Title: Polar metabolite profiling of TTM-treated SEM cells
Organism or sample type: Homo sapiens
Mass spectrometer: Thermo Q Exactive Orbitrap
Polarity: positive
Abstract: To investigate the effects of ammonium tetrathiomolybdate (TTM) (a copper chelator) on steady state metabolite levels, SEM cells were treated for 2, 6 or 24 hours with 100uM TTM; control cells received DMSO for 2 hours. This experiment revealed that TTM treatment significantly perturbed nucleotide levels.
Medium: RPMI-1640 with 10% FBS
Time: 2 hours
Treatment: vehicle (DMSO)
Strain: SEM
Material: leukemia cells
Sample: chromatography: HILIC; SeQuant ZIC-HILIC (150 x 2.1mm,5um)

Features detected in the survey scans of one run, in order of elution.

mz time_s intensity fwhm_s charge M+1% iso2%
326.108 486 3.6e5 31 - - -
299.124 486 2.9e5 30 - - -
296.077 486 2.8e5 28 - - -
349.020 486 2.7e5 11 - - -
87.092 486 2.7e5 92 - - -
230.140 486 2.6e5 148 - - -
235.093 488 9.4e5 25 - - -
303.119 488 8.5e5 24 - - -
179.075 488 6.9e5 13 - - -
344.099 488 6.9e5 28 - - -
110.024 488 6.2e5 21 - - -
305.099 488 5.5e5 24 - - -
193.082 488 5.2e5 17 - - -
346.094 488 4.4e5 17 - - -
206.066 488 4.4e5 30 - - -
254.066 488 4.2e5 30 - - -
311.088 488 3.7e5 29 - - -
240.051 488 3.3e5 10 - - -
388.125 488 3.1e5 30 - - -
300.108 488 3.0e5 68 - - -
168.077 488 3.0e5 9 - - -
345.130 488 2.8e5 47 - - -
438.125 488 2.6e5 16 - - -
414.103 488 2.6e5 60 - - -
130.068 488 2.6e5 9 - - -
282.061 488 2.6e5 11 - - -
285.072 488 2.4e5 10 - - -
135.102 488 1.8e5 14 - - -
188.104 488 1.8e5 14 - - -
84.045 489 9.1e5 24 - - -
337.020 489 9.0e5 16 - - -
183.041 489 8.8e5 14 - - -
301.104 489 8.1e5 59 - - -
314.087 489 7.4e5 33 - - -
275.088 489 7.4e5 28 - - -
166.071 489 7.3e5 32 - - -
374.109 489 6.7e5 28 - - -
306.015 489 6.4e5 26 - - -
268.046 489 6.3e5 9 - - -
281.068 489 5.9e5 14 - - -
335.109 489 5.9e5 18 - - -
313.104 489 5.7e5 29 - - -
315.119 489 5.5e5 24 - - -
336.129 489 5.4e5 58 - - -
268.082 489 5.3e5 22 - - -
128.035 489 5.3e5 17 - - -
181.061 489 5.1e5 17 - - -
125.035 489 4.8e5 15 - - -
147.077 489 4.5e5 17 - - -
226.093 489 4.2e5 16 - - -
270.061 489 3.6e5 34 - - -
218.103 489 3.4e5 79 - - -
166.061 489 3.4e5 21 - - -
157.050 489 3.1e5 15 - - -
361.125 489 2.9e5 54 - - -
401.120 489 2.9e5 7 - - -
424.146 489 2.8e5 48 - - -
144.139 489 2.8e5 63 - - -
209.056 489 2.5e5 11 - - -
151.051 489 2.5e5 11 - - -
230.086 489 2.4e5 14 - - -
291.070 489 2.1e5 11 - - -
471.128 490 8.8e5 18 - - -
100.112 490 7.0e5 158 - - -
338.109 490 6.8e5 30 - - -
216.051 490 6.8e5 29 - - -
300.072 490 6.4e5 28 - - -
318.119 490 6.1e5 64 - - -
90.055 490 5.6e5 21 - - -
239.103 490 5.2e5 46 - - -
287.077 490 4.9e5 32 - - -
288.071 490 4.5e5 36 - - -
329.099 490 4.3e5 29 - - -
422.130 490 3.8e5 58 - - -
356.119 490 3.2e5 17 - - -
239.067 490 3.2e5 31 - - -
176.056 490 2.9e5 9 - - -
323.117 490 2.4e5 47 - - -
198.040 490 2.1e5 13 - - -
330.082 491 4.1e5 40 - - -
470.131 491 2.9e5 15 - - -
148.097 491 2.8e5 13 - - -
386.109 492 3.6e5 30 - - -
666.134 493 6.7e5 17 - - -
157.033 493 4.6e5 24 - - -
304.067 493 2.5e5 15 - - -
265.104 493 2.3e5 18 - - -
299.088 494 7.2e5 23 - - -
289.104 494 6.8e5 33 - - -
302.054 494 5.4e5 24 - - -
231.048 494 3.4e5 25 - - -
400.125 494 2.9e5 24 - - -
247.140 494 2.1e5 9 - - -
235.101 496 8.0e5 38 - - -
136.112 496 4.7e5 294 - - -
390.104 496 3.2e5 39 - - -
236.113 496 3.0e5 26 - - -
430.136 496 2.3e5 10 - - -
196.074 497 6.0e5 22 - - -
158.093 497 6.0e5 29 - - -
147.040 497 5.1e5 13 - - -
416.119 497 2.6e5 46 - - -
194.045 497 2.3e5 10 - - -
346.075 497 2.3e5 21 - - -
370.114 497 1.9e5 18 - - -
332.098 498 9.1e5 39 - - -
345.081 498 7.3e5 22 - - -
331.114 498 5.3e5 31 - - -
269.066 498 3.7e5 18 - - -
253.082 498 3.5e5 33 - - -
434.130 498 3.1e5 25 - - -
389.058 498 3.1e5 7 - - -
315.082 498 2.6e5 21 - - -
312.072 498 2.6e5 15 - - -
354.140 498 2.5e5 60 - - -
193.134 498 2.2e5 41 - - -
324.093 499 8.5e5 34 - - -
391.054 499 7.6e5 9 - - -
319.024 499 5.8e5 21 - - -
450.049 499 4.7e5 8 - - -
325.032 499 4.6e5 17 - - -
503.052 499 4.5e5 6 - - -
305.087 499 4.2e5 16 - - -
366.140 499 4.1e5 31 - - -
306.083 499 3.8e5 56 - - -
202.091 499 3.6e5 15 - - -
275.096 499 3.6e5 17 - - -
368.156 499 3.5e5 17 - - -
308.013 499 3.5e5 20 - - -
372.093 499 3.4e5 38 - - -
721.056 499 3.4e5 5 - - -
286.056 499 3.1e5 12 - - -
331.045 499 2.9e5 16 - - -
342.082 499 2.9e5 43 - - -
181.038 499 2.8e5 7 - - -
381.151 499 2.8e5 14 - - -
186.088 499 2.8e5 6 - - -
343.065 499 2.5e5 12 - - -
174.998 499 2.4e5 12 - - -
351.093 499 1.9e5 16 - - -
501.056 500 9.6e5 8 - - -
179.041 500 8.6e5 9 - - -
497.061 500 8.5e5 8 - - -
393.051 500 8.2e5 8 - - -
177.044 500 8.1e5 9 - - -
442.061 500 6.8e5 8 - - -
326.126 500 6.3e5 16 - - -
287.045 500 5.9e5 8 - - -
707.077 500 5.6e5 9 - - -
266.124 500 4.6e5 12 - - -
395.048 500 4.5e5 8 - - -
283.050 500 4.5e5 8 - - -
376.125 500 4.4e5 47 - - -
136.061 500 4.3e5 14 - - -
285.061 500 4.0e5 18 - - -
321.130 500 3.7e5 43 - - -
402.104 500 2.7e5 51 - - -
345.093 500 2.4e5 18 - - -
495.064 500 2.4e5 5 - - -
330.130 500 2.1e5 20 - - -
347.109 500 2.1e5 12 - - -
466.157 500 2.1e5 30 - - -
285.072 500 2.1e5 22 - - -
281.077 500 2.0e5 13 - - -
380.120 501 6.3e5 34 - - -
146.082 501 4.3e5 31 - - -
155.088 501 3.7e5 9 - - -
327.119 501 2.9e5 72 - - -
254.087 501 2.8e5 17 - - -
340.104 501 2.4e5 10 - - -
359.040 501 2.4e5 8 - - -
173.064 501 2.2e5 12 - - -
159.040 501 2.0e5 6 - - -
141.139 502 8.1e5 228 - - -
285.109 502 8.1e5 31 - - -
340.124 502 7.9e5 26 - - -
228.051 502 6.7e5 25 - - -
150.128 502 4.8e5 186 - - -
403.086 502 4.8e5 22 - - -
446.130 502 3.9e5 22 - - -
145.170 502 3.1e5 152 - - -
167.034 502 3.1e5 14 - - -
433.097 502 2.9e5 18 - - -
191.103 502 2.7e5 29 - - -
158.082 502 2.4e5 8 - - -
308.134 502 2.3e5 36 - - -
378.140 502 2.2e5 9 - - -
324.129 504 9.0e5 33 - - -
309.141 504 2.3e5 8 - - -
396.151 504 2.1e5 9 - - -
346.125 504 1.8e5 12 - - -
287.088 505 8.8e5 36 - - -
354.084 505 5.2e5 16 - - -
119.090 505 2.7e5 86 - - -
143.082 505 2.3e5 23 - - -
260.088 506 9.4e5 16 - - -
566.001 506 3.6e5 17 - - -
189.051 506 2.5e5 12 - - -
332.147 506 2.2e5 10 - - -
216.098 506 1.9e5 8 - - -
371.109 507 3.4e5 52 - - -
284.197 507 2.0e5 10 - - -
276.196 507 1.9e5 65 - - -
387.091 507 1.9e5 7 - - -
213.051 507 1.7e5 8 - - -
310.114 508 8.5e5 59 - - -
328.115 508 1.8e5 17 - - -
357.081 508 1.6e5 12 - - -
106.087 509 4.3e5 28 - - -
296.132 509 1.6e5 9 - - -
243.062 509 1.4e5 7 - - -
207.125 509 1.3e5 8 - - -
212.213 511 4.3e5 180 - - -
414.125 511 2.5e5 39 - - -
426.162 511 1.8e5 9 - - -
499.218 513 6.9e5 14 1 32 -
142.000 513 2.7e5 15 - - -
255.059 513 1.8e5 8 - - -
366.133 513 1.7e5 7 - - -
114.111 513 1.6e5 9 - - -
288.108 514 9.0e5 55 - - -
170.129 514 8.1e5 36 - - -
229.119 514 3.6e5 18 - - -
457.305 514 2.8e5 144 - - -
109.101 514 1.3e5 7 - - -
294.055 514 1.3e5 6 - - -
132.060 515 3.7e5 9 - - -
159.150 515 2.4e5 67 - - -
78.067 516 3.8e5 16 - - -
290.135 516 3.6e5 16 - - -
722.511 516 1.9e5 22 - - -
297.109 516 1.8e5 14 - - -
269.114 517 9.1e5 17 - - -
355.024 517 2.6e5 23 - - -
512.163 517 2.3e5 21 - - -
133.073 517 2.3e5 5 - - -
294.110 517 2.2e5 12 - - -
327.109 517 1.9e5 7 - - -
120.045 517 1.7e5 12 - - -
160.181 517 1.7e5 18 - - -
107.066 519 6.2e5 16 - - -
251.124 519 6.2e5 14 - - -
259.108 519 4.7e5 11 - - -
280.093 519 3.9e5 17 - - -
197.056 519 3.7e5 23 - - -
299.124 519 2.6e5 17 - - -
415.010 519 2.5e5 128 - - -
343.154 519 2.3e5 9 - - -
306.100 519 1.8e5 10 - - -
363.141 519 1.7e5 29 - - -
184.074 520 7.3e5 13 - - -
133.063 520 4.0e5 13 - - -
426.126 520 4.0e5 21 - - -
472.148 520 4.0e5 9 - - -
125.000 520 3.7e5 13 - - -
385.053 520 3.4e5 14 - - -
133.074 520 3.1e5 7 - - -
460.147 520 2.7e5 10 - - -
452.141 520 2.3e5 31 - - -
226.092 520 2.0e5 18 - - -
432.145 520 1.9e5 8 - - -
184.082 520 1.7e5 8 - - -
433.147 520 1.5e5 20 - - -
281.077 520 1.3e5 14 - - -
159.077 521 9.0e5 15 - - -
258.099 521 6.7e5 30 - - -
379.031 521 6.3e5 10 - - -
374.076 521 5.7e5 9 - - -
135.096 521 5.6e5 13 - - -
362.075 521 5.2e5 12 - - -
395.016 521 5.2e5 23 - - -
182.045 521 5.0e5 20 - - -
379.045 521 4.2e5 10 - - -
258.092 521 2.8e5 9 - - -
288.056 521 2.8e5 21 - - -
397.042 521 2.8e5 14 - - -
304.114 521 2.3e5 21 - - -
274.112 521 2.3e5 20 - - -
389.120 521 1.9e5 28 - - -
344.065 521 1.9e5 9 - - -
388.124 521 1.8e5 14 - - -
198.040 522 7.7e5 16 - - -
132.061 522 6.5e5 13 - - -
365.119 522 5.0e5 15 - - -
357.120 522 4.9e5 9 - - -
164.092 522 3.6e5 14 - - -
149.045 522 3.3e5 13 - - -
544.176 522 3.0e5 26 - - -
475.019 522 2.6e5 10 - - -
256.103 522 2.0e5 23 - - -
505.168 522 1.8e5 8 - - -
313.144 522 1.8e5 18 - - -
307.114 522 1.7e5 29 - - -
286.113 522 1.7e5 12 - - -
325.104 522 1.4e5 18 - - -
249.120 522 1.4e5 10 - - -
139.039 522 1.2e5 10 - - -
205.082 523 5.4e5 43 - - -
440.141 523 4.2e5 39 - - -
305.068 523 2.9e5 9 - - -
391.138 523 2.3e5 36 - - -
297.060 523 1.9e5 42 - - -
156.150 523 1.9e5 25 - - -
287.124 523 1.8e5 41 - - -
400.126 523 1.6e5 6 - - -
489.141 524 4.4e5 25 - - -
384.114 524 4.0e5 13 - - -
482.152 524 3.0e5 22 - - -
194.066 524 2.3e5 30 - - -
275.096 524 2.0e5 7 - - -
278.107 524 2.0e5 16 - - -
240.051 524 1.9e5 10 - - -
281.107 524 1.5e5 17 - - -
416.999 524 1.5e5 8 - - -
299.077 524 1.4e5 8 - - -
261.058 525 6.5e5 33 - - -
218.114 525 4.2e5 29 - - -
430.136 525 4.0e5 10 - - -
356.099 525 3.9e5 64 - - -
273.072 525 3.0e5 13 - - -
405.210 525 2.3e5 9 - - -
484.168 525 2.2e5 17 - - -
236.113 525 2.1e5 21 - - -
177.088 525 2.0e5 16 - - -
353.119 525 1.7e5 16 - - -
416.119 525 1.6e5 17 - - -
295.122 525 1.6e5 16 - - -
287.096 525 1.5e5 12 - - -
386.147 525 1.3e5 10 - - -
143.155 527 7.3e5 428 - - -
371.043 527 3.7e5 35 - - -
345.093 527 3.2e5 15 - - -
338.087 527 2.7e5 29 - - -
454.157 527 2.1e5 22 - - -
366.141 527 2.1e5 23 - - -
448.365 527 2.0e5 20 - - -
412.146 527 2.0e5 35 - - -
432.115 527 2.0e5 22 - - -
470.152 527 1.9e5 22 - - -
328.124 527 1.7e5 17 - - -
148.061 528 9.4e5 10 - - -
204.044 528 6.1e5 46 - - -
378.104 528 5.0e5 28 - - -
317.098 528 4.8e5 15 - - -
360.141 528 4.2e5 14 - - -
382.135 528 4.0e5 17 - - -
367.135 528 3.4e5 23 - - -
142.134 528 2.6e5 37 - - -
431.088 528 2.0e5 28 - - -
253.112 528 1.9e5 30 - - -
665.167 528 1.9e5 9 - - -
436.146 528 1.6e5 32 - - -
354.104 528 1.6e5 24 - - -
258.055 528 1.5e5 10 - - -
257.066 529 6.9e5 13 - - -
300.120 529 3.5e5 14 - - -
211.019 529 3.2e5 24 - - -
293.011 529 2.2e5 25 - - -
347.109 529 1.8e5 22 - - -
158.082 529 1.8e5 31 - - -
282.061 529 1.6e5 15 - - -
284.134 529 1.5e5 7 - - -
114.111 529 1.5e5 44 - - -
363.104 529 1.4e5 18 - - -
138.092 530 3.3e5 92 - - -
410.131 531 7.1e5 22 - - -
323.096 531 4.1e5 14 - - -
305.087 531 1.5e5 17 - - -
368.156 531 1.4e5 8 - - -
296.077 531 1.2e5 17 - - -
128.071 531 1.2e5 14 - - -
357.130 531 1.2e5 10 - - -
317.049 532 3.0e5 46 - - -
298.056 532 2.0e5 15 - - -
155.088 532 1.3e5 13 - - -
378.140 532 1.0e5 20 - - -
358.073 534 3.8e5 31 - - -
333.023 534 2.2e5 13 - - -
227.067 534 2.0e5 15 - - -
373.075 535 4.4e5 55 - - -
329.146 535 4.1e5 20 - - -
213.051 535 3.6e5 12 - - -
270.109 535 3.5e5 22 - - -
444.115 535 3.3e5 14 - - -
396.151 535 3.0e5 14 - - -
253.082 535 3.0e5 10 - - -
198.150 535 1.6e5 35 - - -
128.144 535 1.2e5 38 - - -
686.100 536 3.2e5 12 - - -
333.065 536 2.4e5 36 - - -
421.336 536 1.8e5 236 - - -
131.118 536 1.4e5 17 - - -
117.114 537 5.8e5 38 - - -
116.144 537 1.7e5 66 - - -
103.131 537 1.3e5 29 - - -
243.062 538 1.6e5 25 - - -
210.101 538 1.4e5 28 - - -
96.081 538 1.3e5 5 - - -
110.027 539 4.5e5 12 - - -
171.186 539 2.3e5 96 - - -
